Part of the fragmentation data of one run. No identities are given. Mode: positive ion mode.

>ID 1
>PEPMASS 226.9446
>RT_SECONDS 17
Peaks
96.9683 [56], 97.9590 [74],
97.9652 [100], 97.9715 [78],
100.1142 [74], 103.0521 [62],
105.0670 [70], 105.0735 [78],
106.0719 [68], 121.0757 [58],
156.9664 [70], 162.9906 [76],
162.9987 [100], 163.0068 [68]
END

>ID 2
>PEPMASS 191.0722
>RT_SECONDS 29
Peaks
95.0455 [40], 95.0517 [80],
95.0579 [73], 99.0747 [85],
99.0810 [100], 99.0873 [60],
107.9508 [40], 107.9574 [67],
107.9640 [48], 115.0723 [40],
115.0791 [75], 115.0859 [60],
144.1045 [50], 144.1121 [58]
END

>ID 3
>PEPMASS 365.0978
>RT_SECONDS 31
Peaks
130.0772 [88], 130.0844 [100],
177.0069 [65], 180.9065 [70],
185.0732 [73], 185.0819 [65],
186.1808 [73], 203.0371 [67],
203.0462 [67], 204.0610 [85],
204.0701 [88], 219.0700 [73],
244.2020 [83], 244.2119 [65]
END

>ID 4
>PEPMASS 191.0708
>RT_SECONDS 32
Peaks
100.0697 [38], 100.0760 [51],
102.1258 [100], 106.0392 [68],
107.0487 [87], 108.0696 [79],
108.0828 [72], 114.0458 [60],
115.0927 [60], 116.0759 [74],
135.0346 [64], 135.0567 [60],
149.0019 [43]
END

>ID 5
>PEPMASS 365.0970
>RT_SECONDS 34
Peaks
112.8823 [64], 112.8890 [71],
112.8957 [59], 114.0933 [71],
114.1001 [100], 114.1069 [93],
131.0060 [57], 137.9505 [54],
137.9580 [61], 140.0621 [71],
140.0696 [59], 191.0653 [95],
191.0741 [100], 207.0385 [66]
END

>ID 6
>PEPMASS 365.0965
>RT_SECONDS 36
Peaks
96.9183 [57], 115.0314 [100],
130.9987 [57], 135.0272 [60],
141.0711 [60], 145.0514 [55],
162.0594 [49], 164.9260 [94],
171.1249 [57], 174.9848 [47],
176.0365 [51], 180.9151 [81],
197.0994 [72], 287.9017 [57]
END

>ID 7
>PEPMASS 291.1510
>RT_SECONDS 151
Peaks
98.0595 [66], 119.0507 [70],
121.0617 [70], 121.0687 [62],
123.0826 [64], 127.0742 [70],
129.0579 [64], 129.0651 [72],
129.0723 [70], 146.0628 [70],
147.1086 [62], 147.1163 [66],
159.0737 [87], 159.0817 [100]
END

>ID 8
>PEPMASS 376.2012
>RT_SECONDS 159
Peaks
103.1360 [46], 105.0735 [54],
125.0207 [59], 131.9527 [65],
138.0326 [46], 145.9554 [52],
163.0716 [81], 166.1272 [46],
167.0699 [46], 186.1635 [54],
195.0628 [46], 229.0994 [100],
245.1060 [50], 257.1014 [50]
END

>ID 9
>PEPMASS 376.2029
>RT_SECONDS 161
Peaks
106.0522 [71], 117.0496 [58],
123.0403 [67], 143.0163 [87],
149.0484 [62], 161.0584 [84],
162.0594 [62], 180.0703 [64],
183.0312 [62], 217.0162 [71],
235.1079 [67], 259.1422 [64],
289.0883 [100], 300.1526 [58]
END

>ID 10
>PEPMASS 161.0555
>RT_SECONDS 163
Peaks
117.0427 [52], 117.0496 [100],
117.0564 [87], 117.0633 [29],
125.1131 [39]
END

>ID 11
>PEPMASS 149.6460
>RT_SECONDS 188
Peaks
103.0521 [19], 105.0214 [48],
105.0279 [81], 105.0344 [100],
105.0409 [71], 105.0474 [27]
END

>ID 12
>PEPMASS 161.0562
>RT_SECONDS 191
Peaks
98.9925 [48], 98.9988 [100],
99.0052 [91], 99.0115 [39],
115.0450 [79], 118.0687 [61],
145.0897 [91]
END

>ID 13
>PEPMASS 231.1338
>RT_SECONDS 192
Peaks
95.0517 [31], 95.0578 [27],
105.0409 [35], 105.0669 [100],
115.0518 [33], 117.0702 [28],
130.0699 [60], 133.1006 [63],
141.0635 [36], 141.0937 [30],
156.1083 [37], 175.0688 [68],
183.0742 [55], 184.0809 [30]
END

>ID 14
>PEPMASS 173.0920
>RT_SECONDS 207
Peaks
105.0800 [14], 115.0518 [96],
116.0554 [34], 117.0633 [39],
128.0498 [14], 129.0579 [58],
130.0772 [25], 132.9541 [11],
143.0771 [12], 145.0667 [13],
157.0618 [100]
END

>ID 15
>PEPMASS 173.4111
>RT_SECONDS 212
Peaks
102.0360 [16], 106.0719 [16],
115.0518 [100], 117.0702 [22],
128.0570 [37], 130.0699 [17],
131.0423 [63], 141.0635 [18],
143.0695 [20], 145.0667 [58],
146.0705 [17], 157.0538 [27],
158.0660 [22], 159.0737 [27]
END

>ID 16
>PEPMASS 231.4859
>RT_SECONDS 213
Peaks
103.0521 [51], 105.0669 [42],
109.1020 [65], 115.0518 [61],
117.0702 [47], 119.0853 [100],
129.0651 [52], 130.0772 [64],
145.0897 [43], 158.0660 [58],
159.0417 [46], 160.0846 [43],
163.0311 [64], 183.0742 [89]
END

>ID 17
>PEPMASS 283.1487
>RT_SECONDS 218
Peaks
95.0764 [45], 95.0826 [48],
97.0183 [45], 97.0246 [55],
97.0309 [31], 105.0669 [81],
107.0815 [42], 109.0291 [76],
109.0954 [100], 117.0702 [51],
119.0853 [46], 131.0787 [39],
168.0894 [38], 173.1330 [45]
END

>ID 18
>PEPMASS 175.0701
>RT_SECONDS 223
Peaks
101.0249 [11], 101.0313 [18],
101.0377 [12], 102.0360 [18],
103.0521 [62], 105.0604 [14],
117.9652 [12], 118.0411 [100],
129.0651 [14], 131.0496 [15],
146.0321 [30], 151.0633 [11],
159.1138 [13], 161.0826 [11]
END

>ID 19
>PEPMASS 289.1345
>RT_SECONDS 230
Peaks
121.0477 [66], 121.0547 [77],
131.0496 [70], 131.0787 [66],
131.0860 [60], 146.0552 [63],
146.0628 [100], 146.0705 [92],
159.0657 [60], 159.0737 [85],
176.0702 [71], 176.0786 [92],
176.0870 [59], 221.0768 [69]
END

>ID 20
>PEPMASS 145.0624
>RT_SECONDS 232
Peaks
104.0539 [47], 104.0603 [100],
104.0668 [93], 104.0733 [37],
116.0554 [67], 116.0622 [73],
116.0691 [43]
END

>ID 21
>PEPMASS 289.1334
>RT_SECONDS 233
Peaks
107.0684 [48], 109.0622 [70],
112.0740 [59], 119.0853 [79],
134.0989 [43], 145.0667 [100],
146.0782 [48], 147.0778 [44],
148.0807 [45], 161.0342 [44],
162.0594 [57], 163.1122 [45],
165.0892 [63], 177.0829 [78]
END

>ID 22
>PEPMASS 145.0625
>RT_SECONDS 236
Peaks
115.0518 [100], 119.0507 [31],
125.1557 [19]
END

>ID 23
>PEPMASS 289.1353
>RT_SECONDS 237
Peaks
96.0885 [45], 109.0688 [48],
120.0854 [87], 123.0755 [49],
130.9406 [44], 133.1006 [100],
135.0788 [56], 143.0847 [44],
145.0591 [51], 145.0973 [63],
146.0628 [57], 147.0778 [56],
153.0525 [51], 214.1162 [63]
END

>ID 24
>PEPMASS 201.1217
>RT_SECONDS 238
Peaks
95.0826 [29], 103.0070 [28],
103.0457 [25], 105.0669 [23],
115.0178 [40], 117.0633 [61],
127.0456 [24], 128.0570 [44],
129.0723 [24], 131.0496 [25],
142.0761 [24], 143.0771 [26],
145.0667 [100], 145.1126 [24]
END

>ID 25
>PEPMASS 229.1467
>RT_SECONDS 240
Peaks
95.0764 [64], 95.0826 [100],
95.0888 [81], 105.0669 [66],
105.0734 [69], 107.0750 [59],
107.0815 [87], 107.0881 [68],
115.0450 [76], 115.0518 [71],
121.0617 [67], 133.1006 [84],
133.1079 [68], 156.0924 [69]
END

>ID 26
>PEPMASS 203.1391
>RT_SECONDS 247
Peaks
95.0578 [44], 95.0826 [44],
95.0888 [49], 102.1322 [32],
115.0586 [64], 117.0702 [75],
119.0853 [100], 124.0427 [49],
128.0570 [39], 133.0786 [32],
144.0587 [61], 147.0392 [35],
175.0604 [35], 176.9984 [35]
END

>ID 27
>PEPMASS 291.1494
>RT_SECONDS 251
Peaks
105.0669 [75], 107.0947 [67],
107.1013 [67], 109.0887 [92],
109.0954 [100], 109.1153 [69],
123.0544 [67], 123.0755 [67],
123.0826 [71], 123.1178 [73],
142.0837 [73], 142.0912 [71],
227.0660 [73], 227.0756 [84]
END

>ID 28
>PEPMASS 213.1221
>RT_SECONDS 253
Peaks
103.0457 [74], 103.0521 [100],
103.0586 [60], 107.0355 [45],
107.0421 [55], 107.0487 [39],
127.0528 [39], 129.0651 [40],
129.0795 [40], 129.0867 [42],
141.0711 [45], 143.0847 [40],
159.0817 [49], 159.0898 [40]
END

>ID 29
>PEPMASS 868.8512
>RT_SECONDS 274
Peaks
267.1573 [77], 268.1652 [28],
335.1152 [54], 350.0909 [34],
401.4869 [49], 411.6676 [100],
411.6934 [92], 411.7707 [62],
464.2094 [50], 518.2273 [31],
565.5402 [36], 649.8610 [65],
649.9905 [54], 832.3171 [56]
END

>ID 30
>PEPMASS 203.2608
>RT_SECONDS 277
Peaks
95.0393 [45], 95.0455 [57],
105.0539 [60], 115.0450 [78],
115.0654 [58], 116.0554 [86],
117.0633 [48], 117.1320 [51],
119.0784 [100], 129.0651 [88],
131.0860 [97], 135.0788 [63],
145.0591 [42], 145.1050 [43]
END

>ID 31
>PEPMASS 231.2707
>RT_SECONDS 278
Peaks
95.0393 [46], 95.0455 [49],
95.0764 [71], 95.0826 [85],
95.0888 [53], 105.0604 [69],
105.0669 [100], 105.0734 [75],
105.0800 [40], 109.0954 [35],
109.1020 [45], 131.0787 [36],
161.0907 [38], 161.0987 [34]
END

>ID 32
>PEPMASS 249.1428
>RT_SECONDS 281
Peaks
95.0764 [71], 95.0826 [77],
95.0888 [47], 105.0669 [45],
107.0815 [83], 109.0622 [55],
115.0518 [49], 119.0784 [100],
121.0967 [57], 128.0570 [82],
131.0787 [71], 145.0591 [67],
146.0628 [58], 157.1016 [48]
END

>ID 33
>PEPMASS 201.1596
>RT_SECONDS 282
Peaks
95.0826 [53], 95.0888 [43],
105.0669 [62], 105.0734 [42],
118.0687 [43], 129.0579 [47],
129.0651 [52], 131.0714 [72],
131.0787 [100], 131.0860 [82],
131.0932 [48], 143.0771 [41],
143.0847 [49], 145.0973 [58]
END

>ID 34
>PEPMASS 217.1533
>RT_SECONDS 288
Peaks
105.0344 [39], 105.0604 [56],
108.9893 [41], 109.0954 [41],
117.0702 [88], 119.0784 [100],
121.0058 [55], 123.0896 [71],
131.0787 [61], 135.0862 [39],
149.0871 [52], 149.1182 [50],
157.0936 [39], 173.1497 [44]
END

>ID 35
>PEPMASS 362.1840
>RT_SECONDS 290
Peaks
95.0578 [61], 95.0640 [66],
102.1258 [64], 106.0980 [73],
127.0385 [61], 145.1049 [75],
145.1126 [100], 145.1203 [77],
158.0580 [82], 158.0660 [57],
229.1667 [70], 249.1495 [64],
280.0994 [82], 280.1100 [95]
END

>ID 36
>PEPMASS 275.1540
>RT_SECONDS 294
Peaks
99.0747 [29], 99.0810 [29],
106.0718 [31], 107.0815 [48],
109.1020 [100], 111.0276 [31],
119.0853 [78], 122.1051 [31],
123.0474 [35], 142.0685 [51],
143.0847 [36], 147.0778 [24],
149.1337 [24], 156.9902 [26]
END

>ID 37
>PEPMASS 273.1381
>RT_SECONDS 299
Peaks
95.0764 [37], 95.0826 [67],
95.0888 [54], 95.0950 [23],
105.0669 [27], 107.0881 [65],
109.1020 [27], 119.0853 [31],
121.1037 [38], 133.0932 [75],
139.1091 [100], 147.1317 [32],
151.1102 [25], 163.1446 [41]
END

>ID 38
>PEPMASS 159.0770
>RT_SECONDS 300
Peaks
105.0865 [79], 107.0421 [100],
123.0614 [53], 130.0555 [71]
END

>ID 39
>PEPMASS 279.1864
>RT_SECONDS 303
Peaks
95.0764 [41], 95.0826 [68],
95.0888 [62], 107.0421 [30],
107.0487 [33], 107.0750 [54],
107.0815 [100], 107.0881 [80],
107.0947 [33], 119.0784 [37],
119.0853 [40], 135.1084 [37],
135.1157 [44], 153.1232 [30]
END

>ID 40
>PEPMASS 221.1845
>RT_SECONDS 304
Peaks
95.0826 [35], 95.0888 [40],
105.0604 [62], 107.0815 [100],
109.1020 [55], 113.9441 [34],
117.0633 [68], 119.0853 [61],
129.0651 [65], 130.0699 [43],
131.0860 [36], 148.0421 [33],
186.0941 [36], 215.0652 [35]
END

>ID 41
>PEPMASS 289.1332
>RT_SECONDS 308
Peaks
95.0764 [58], 95.0826 [68],
95.0888 [40], 105.0604 [61],
105.0669 [100], 105.0734 [89],
105.0800 [51], 109.0556 [45],
109.0622 [59], 109.0688 [47],
109.1020 [45], 131.0787 [50],
131.0860 [41], 185.1251 [44]
END

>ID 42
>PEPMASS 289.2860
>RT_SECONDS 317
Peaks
95.0764 [68], 95.0826 [100],
95.0888 [69], 105.0669 [71],
107.0815 [84], 109.0622 [67],
119.0784 [58], 143.0771 [37],
156.0766 [37], 161.0504 [45],
161.0907 [39], 166.1272 [50],
175.1024 [43], 203.1367 [46]
END

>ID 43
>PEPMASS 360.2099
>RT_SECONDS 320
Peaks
105.0669 [100], 105.0734 [89],
107.0947 [73], 111.0343 [80],
111.0410 [78], 133.1299 [64],
191.2058 [73], 191.2146 [71],
244.1226 [100], 244.1325 [76],
262.1464 [67], 264.1347 [67],
317.0991 [76], 317.1104 [78]
END

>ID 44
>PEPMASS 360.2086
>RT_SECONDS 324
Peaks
109.0954 [75], 109.1020 [78],
120.0854 [55], 133.0932 [60],
133.1006 [64], 146.0782 [53],
146.0859 [56], 205.1512 [62],
205.1603 [70], 206.1439 [55],
233.1255 [45], 233.1352 [99],
233.1449 [100], 233.1546 [59]
END

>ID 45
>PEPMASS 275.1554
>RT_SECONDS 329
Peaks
95.0517 [62], 95.0826 [100],
95.0888 [74], 105.0669 [84],
105.0734 [95], 110.0927 [81],
110.0993 [95], 119.0853 [85],
119.0922 [72], 124.1276 [64],
130.0627 [65], 130.0699 [77],
143.0771 [60], 143.0847 [73]
END

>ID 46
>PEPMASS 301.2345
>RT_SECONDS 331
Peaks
102.1258 [91], 102.1322 [72],
105.0669 [53], 111.0677 [72],
111.0744 [74], 112.0673 [64],
112.0740 [100], 112.0807 [66],
135.1231 [55], 135.1305 [55],
136.0771 [64], 136.0846 [55],
144.8602 [55], 199.0569 [55]
END

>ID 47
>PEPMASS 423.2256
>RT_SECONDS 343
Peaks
95.0764 [56], 95.0826 [69],
95.0888 [55], 163.0473 [45],
177.0914 [42], 203.0371 [94],
203.0462 [100], 203.0552 [50],
222.1925 [63], 222.2020 [49],
411.6676 [100], 411.6934 [74],
411.7707 [41], 423.2292 [92]
END

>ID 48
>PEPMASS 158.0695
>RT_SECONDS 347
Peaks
116.0554 [73], 116.9877 [57],
129.0362 [86], 141.0635 [100],
151.1336 [49]
END

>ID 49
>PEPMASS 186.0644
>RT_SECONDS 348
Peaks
95.0393 [51], 95.0455 [60],
97.9841 [42], 97.9904 [53],
105.0604 [60], 115.0723 [72],
118.9467 [86], 119.0853 [74],
139.0492 [100], 143.0695 [42],
145.0361 [51], 152.0328 [47],
152.0485 [53], 171.0335 [74]
END

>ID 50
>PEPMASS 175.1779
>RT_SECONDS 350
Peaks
102.0488 [32], 104.0603 [79],
107.0487 [45], 115.0654 [21],
116.0554 [36], 117.0633 [35],
127.0528 [61], 127.9995 [25],
128.0569 [100], 129.0651 [68],
145.0591 [31], 155.0547 [23],
160.0444 [24]
END

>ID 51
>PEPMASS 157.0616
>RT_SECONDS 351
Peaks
100.0696 [57], 100.0760 [61],
103.0457 [61], 103.0521 [100],
103.0586 [79]
END

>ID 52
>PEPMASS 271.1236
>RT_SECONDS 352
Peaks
95.0764 [23], 95.0826 [22],
98.0847 [34], 98.0910 [76],
98.0973 [100], 98.1036 [62],
98.1099 [27], 105.0734 [23],
119.0784 [24], 124.0993 [22],
124.1064 [49], 124.1134 [43],
235.2053 [34], 235.2150 [36]
END

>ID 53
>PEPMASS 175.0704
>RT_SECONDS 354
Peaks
98.9672 [58], 98.9736 [92],
98.9799 [68], 114.0390 [100],
117.0702 [84], 130.0627 [34],
131.0569 [61], 147.1086 [76],
152.0798 [63]
END

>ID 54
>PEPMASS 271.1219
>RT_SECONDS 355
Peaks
105.0800 [49], 105.0865 [52],
119.0922 [55], 121.0897 [51],
121.0967 [52], 133.0566 [51],
133.0639 [60], 133.0712 [52],
157.0618 [51], 179.1341 [48],
234.2031 [66], 234.2128 [100],
234.2226 [83], 234.2323 [51]
END

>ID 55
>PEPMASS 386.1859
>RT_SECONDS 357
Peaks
95.0455 [38], 97.0934 [38],
97.0997 [50], 135.1157 [38],
144.0664 [46], 144.0740 [63],
144.0816 [57], 200.1246 [70],
200.1336 [100], 200.1426 [80],
228.1295 [35], 265.0438 [35],
280.1738 [37], 386.1864 [75]
END

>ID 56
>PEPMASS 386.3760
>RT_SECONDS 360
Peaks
144.0587 [59], 144.0664 [100],
144.0740 [81], 159.0737 [68],
159.0817 [56], 179.0576 [76],
179.0661 [69], 200.0707 [53],
200.1246 [59], 200.1336 [96],
200.1426 [69], 259.1421 [55],
340.1800 [75], 340.1917 [72]
END

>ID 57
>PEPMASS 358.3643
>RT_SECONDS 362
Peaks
102.1258 [39], 105.0604 [43],
120.0645 [46], 129.0939 [35],
135.1084 [54], 147.0392 [63],
151.0477 [57], 189.0777 [47],
227.0277 [100], 228.1295 [34],
257.0912 [38], 261.0165 [44],
263.0520 [39], 281.0356 [41]
END

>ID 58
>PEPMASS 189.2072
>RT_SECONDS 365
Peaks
95.0640 [37], 105.0279 [71],
105.0669 [82], 107.0421 [100],
109.0688 [33], 115.0518 [59],
119.0437 [51], 128.0569 [47],
131.0496 [93], 132.0548 [40],
133.0273 [51], 133.0639 [53],
134.0327 [36], 145.0591 [40]
END

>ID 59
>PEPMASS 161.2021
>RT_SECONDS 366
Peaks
115.0450 [65], 119.0507 [53],
131.0496 [100], 145.0744 [74]
END

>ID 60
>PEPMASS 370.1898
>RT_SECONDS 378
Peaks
95.0455 [32], 121.0268 [32],
123.0403 [32], 123.0474 [85],
123.0544 [100], 123.0614 [68],
145.0896 [44], 145.0973 [61],
145.1049 [42], 146.0551 [34],
147.0315 [32], 200.0887 [40],
200.0976 [43], 200.1066 [38]
END

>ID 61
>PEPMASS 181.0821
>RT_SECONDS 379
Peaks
103.0521 [59], 104.0603 [27],
105.0279 [23], 105.0604 [53],
113.0577 [26], 116.0622 [19],
119.0437 [31], 120.0576 [41],
124.0498 [53], 133.0200 [17],
135.0788 [100], 135.1231 [23],
139.0792 [32], 177.1252 [20]
END

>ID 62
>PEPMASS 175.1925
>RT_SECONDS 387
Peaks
103.0521 [100], 106.0391 [27],
115.0450 [30], 116.0622 [29],
117.0702 [46], 121.0617 [22],
128.0569 [22], 131.0496 [47],
135.0714 [22], 144.0511 [26],
145.0591 [69], 146.0628 [18],
159.0817 [28], 160.0846 [29]
END

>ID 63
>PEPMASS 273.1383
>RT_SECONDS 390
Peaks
101.0823 [77], 128.0426 [82],
128.0498 [100], 128.0569 [77],
129.0651 [80], 129.0723 [73],
160.1087 [77], 174.9679 [80],
174.9763 [77], 175.0940 [86],
183.1085 [82], 183.1171 [84],
188.0486 [98], 188.0573 [75]
END

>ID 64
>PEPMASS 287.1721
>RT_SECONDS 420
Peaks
95.0764 [46], 105.0669 [48],
107.0421 [54], 107.0815 [70],
107.0881 [69], 119.0714 [82],
119.0784 [100], 119.0853 [58],
121.0687 [49], 123.0473 [46],
175.1024 [57], 175.1108 [51],
203.1186 [48], 203.1548 [49]
END

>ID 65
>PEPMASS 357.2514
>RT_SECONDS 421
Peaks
113.9848 [76], 121.0967 [81],
123.0473 [89], 156.0845 [81],
156.0924 [84], 159.1138 [78],
173.1079 [92], 193.0809 [84],
244.1127 [89], 247.0786 [95],
247.0886 [81], 266.1099 [95],
266.1202 [100], 286.1586 [84]
END

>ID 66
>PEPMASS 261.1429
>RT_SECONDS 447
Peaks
97.0058 [81], 97.0121 [68],
97.0997 [60], 107.0421 [60],
127.9707 [66], 129.0651 [62],
133.0786 [70], 133.0859 [89],
152.0250 [92], 152.0328 [100],
177.9968 [66], 189.0777 [77],
189.0864 [74], 221.0579 [62]
END

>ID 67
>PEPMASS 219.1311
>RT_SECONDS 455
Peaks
105.0669 [72], 107.0881 [37],
109.0622 [33], 116.0622 [34],
117.0702 [30], 119.0784 [39],
121.1036 [42], 129.0723 [28],
133.0932 [38], 137.0568 [100],
143.0847 [29], 144.0892 [32],
159.0737 [33], 168.0894 [32]
END

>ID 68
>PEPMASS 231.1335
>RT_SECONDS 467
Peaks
105.0604 [63], 105.0669 [87],
105.0734 [68], 129.0579 [56],
131.0423 [65], 131.0496 [59],
145.0591 [80], 145.0667 [62],
146.0628 [63], 149.0484 [82],
149.0561 [100], 149.0639 [69],
174.0618 [68], 174.0702 [76]
END

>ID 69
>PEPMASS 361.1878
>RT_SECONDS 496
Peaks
96.8933 [52], 105.0539 [58],
107.0815 [42], 121.0966 [94],
124.0851 [79], 131.0787 [58],
138.9968 [77], 143.0315 [90],
153.9653 [71], 203.1004 [46],
234.9618 [48], 242.9234 [58],
243.0521 [62], 285.1710 [100]
END

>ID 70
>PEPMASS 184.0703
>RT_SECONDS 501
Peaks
102.1258 [100], 118.0825 [32],
128.0569 [74], 154.0677 [23]
END

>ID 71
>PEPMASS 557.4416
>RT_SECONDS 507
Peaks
95.0826 [46], 102.1194 [51],
105.0604 [43], 109.1020 [57],
119.0922 [77], 161.1310 [44],
173.1330 [42], 195.1249 [53],
261.1704 [52], 315.2132 [45],
317.2347 [49], 411.6675 [100],
411.6933 [88], 411.7706 [62]
END

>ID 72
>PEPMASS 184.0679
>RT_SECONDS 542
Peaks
102.1194 [100], 105.0669 [28],
107.0487 [22], 116.9946 [17],
131.0423 [31]
END

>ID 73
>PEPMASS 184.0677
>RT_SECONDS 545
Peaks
96.0760 [21], 96.0823 [21],
97.9652 [27], 97.9715 [39],
97.9778 [26], 102.1130 [48],
102.1194 [100], 102.1258 [91],
102.1322 [42], 102.1386 [26],
108.9893 [23], 126.9669 [25],
126.9740 [31], 128.9569 [26]
END

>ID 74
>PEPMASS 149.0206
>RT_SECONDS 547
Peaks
121.0617 [62], 121.0687 [100],
121.0757 [62], 129.0651 [54],
129.0723 [88], 129.0795 [67]
END

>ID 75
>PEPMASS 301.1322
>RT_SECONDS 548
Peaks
107.0815 [85], 109.0622 [100],
113.0645 [79], 119.0853 [76],
123.0051 [65], 127.9995 [85],
136.9825 [76], 141.0635 [82],
145.1049 [65], 149.0251 [47],
173.0828 [62], 187.1005 [94],
239.1764 [47]
END

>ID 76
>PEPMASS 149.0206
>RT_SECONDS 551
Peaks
125.0988 [100], 125.1131 [67]
END

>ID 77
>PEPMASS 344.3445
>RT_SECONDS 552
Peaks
95.0764 [28], 95.0826 [24],
97.0997 [23], 97.1059 [25],
97.1122 [16], 102.0873 [58],
105.0669 [18], 111.1079 [18],
119.0853 [29], 120.0993 [100],
121.0966 [23], 163.1122 [28],
165.1218 [16], 180.1555 [15]
END

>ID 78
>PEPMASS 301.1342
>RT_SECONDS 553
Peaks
97.1184 [44], 97.1247 [52],
105.0734 [53], 120.0923 [44],
149.0096 [68], 176.9477 [31],
182.0958 [35], 239.1469 [45],
256.2467 [56], 260.9959 [56],
281.0568 [84], 298.3508 [100]
END

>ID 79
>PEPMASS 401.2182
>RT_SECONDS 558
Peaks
95.0826 [35], 107.0881 [62],
110.0993 [34], 119.0784 [57],
120.0854 [40], 125.0562 [27],
135.0714 [79], 139.0267 [26],
145.0973 [27], 157.0856 [40],
163.1040 [34], 166.1190 [26],
281.0355 [29], 401.2196 [100]
END

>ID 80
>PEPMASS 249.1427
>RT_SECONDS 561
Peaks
95.0516 [40], 95.0764 [49],
95.0826 [55], 95.0888 [47],
95.0950 [44], 105.0604 [91],
105.0669 [100], 105.0734 [45],
109.0954 [54], 109.1020 [87],
109.1086 [65], 119.0784 [43],
119.0853 [54], 128.0569 [37]
END

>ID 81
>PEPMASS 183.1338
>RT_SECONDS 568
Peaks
100.0188 [21], 100.0252 [20],
101.8949 [24], 102.1258 [100],
125.0704 [23], 143.0771 [13]
END

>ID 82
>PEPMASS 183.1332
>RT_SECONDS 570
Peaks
96.0823 [24], 96.0885 [23],
97.0058 [19], 97.0121 [15],
100.9228 [23], 100.9292 [24],
102.1001 [27], 102.1066 [22],
102.1130 [17], 102.1194 [50],
102.1258 [100], 102.1322 [92],
102.1386 [39], 103.1424 [20]
END

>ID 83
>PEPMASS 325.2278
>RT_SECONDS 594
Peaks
95.0702 [19], 95.0764 [32],
95.0826 [25], 119.0784 [100],
145.0667 [40], 172.9909 [28],
252.1760 [32], 278.7935 [17],
312.9620 [16]
END

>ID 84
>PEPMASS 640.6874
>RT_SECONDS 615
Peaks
97.0997 [26], 186.1374 [47],
196.1286 [100], 214.1348 [71],
215.1490 [22], 294.2729 [51],
314.1879 [50], 411.6675 [60],
411.6933 [63], 411.7706 [30],
414.2358 [30], 427.2629 [40],
471.2142 [24], 527.3173 [54]
END

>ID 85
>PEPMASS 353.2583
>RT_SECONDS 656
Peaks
102.0552 [38], 102.0616 [32],
117.9583 [32], 133.0639 [38],
133.0712 [35], 142.9859 [34],
222.0126 [32], 222.0221 [73],
222.0315 [100], 222.0410 [79],
222.0505 [38], 222.0694 [34],
224.0708 [34], 295.1561 [41]
END

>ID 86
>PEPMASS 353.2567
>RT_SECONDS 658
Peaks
98.1035 [50], 100.1077 [56],
100.1141 [41], 111.1413 [70],
125.1273 [56], 126.9740 [48],
169.0128 [43], 169.9802 [48],
170.9919 [63], 222.0315 [100],
224.0423 [59], 254.0351 [76],
256.0129 [59], 290.1907 [46]
END

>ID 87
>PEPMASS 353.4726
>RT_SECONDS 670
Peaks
95.0764 [63], 95.0826 [100],
95.0888 [82], 95.0950 [48],
95.1012 [28], 97.0934 [25],
109.0887 [34], 109.0954 [58],
109.1020 [54], 109.1086 [31],
111.1079 [31], 215.0558 [26],
224.0233 [36], 224.0328 [39]
END

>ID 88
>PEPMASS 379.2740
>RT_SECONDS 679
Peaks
95.0764 [75], 95.0826 [77],
95.0888 [75], 95.0950 [100],
96.0885 [67], 97.0934 [77],
97.0997 [67], 122.1121 [67],
123.1178 [70], 139.1091 [73],
173.1246 [73], 206.0983 [67],
294.1858 [73], 298.2959 [75]
END

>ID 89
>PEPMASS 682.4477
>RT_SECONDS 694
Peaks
100.1141 [34], 182.1472 [38],
182.1558 [46], 182.1644 [34],
210.1387 [37], 228.1391 [42],
228.1487 [78], 228.1582 [65],
228.1678 [38], 229.1474 [39],
411.6675 [67], 411.6933 [100],
649.8609 [47], 649.9904 [47]
END

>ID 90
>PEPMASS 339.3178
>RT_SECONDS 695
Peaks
95.0764 [55], 95.0826 [83],
95.0888 [54], 97.0934 [52],
97.0997 [100], 97.1059 [92],
97.1122 [42], 123.1107 [30],
135.1157 [34], 158.9696 [44],
158.9776 [83], 158.9856 [77],
158.9936 [39], 174.9511 [36]
END

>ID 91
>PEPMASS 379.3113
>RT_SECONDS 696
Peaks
102.1130 [32], 102.1194 [88],
102.1258 [100], 102.1322 [59],
159.1057 [29], 159.1138 [62],
159.1218 [59], 183.0827 [32],
312.8946 [35]
END

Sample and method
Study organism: Fungi
Acquired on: micrOTOF
Preparation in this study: Crude extracts of fungal pure cultures analysed by UPLC-HR-ESI-MS/MS on a micrOTOF instrument.
Method: UPLC-HR-ESI-MS/MS micrOTOF
Material: crude extract of pure culture
Setting: root endosphere of plants, Europe
Study: Metabolomics-based chemotaxonomy of root endophytic fungi - UPLC-HR-ESI-MS/MS dataset
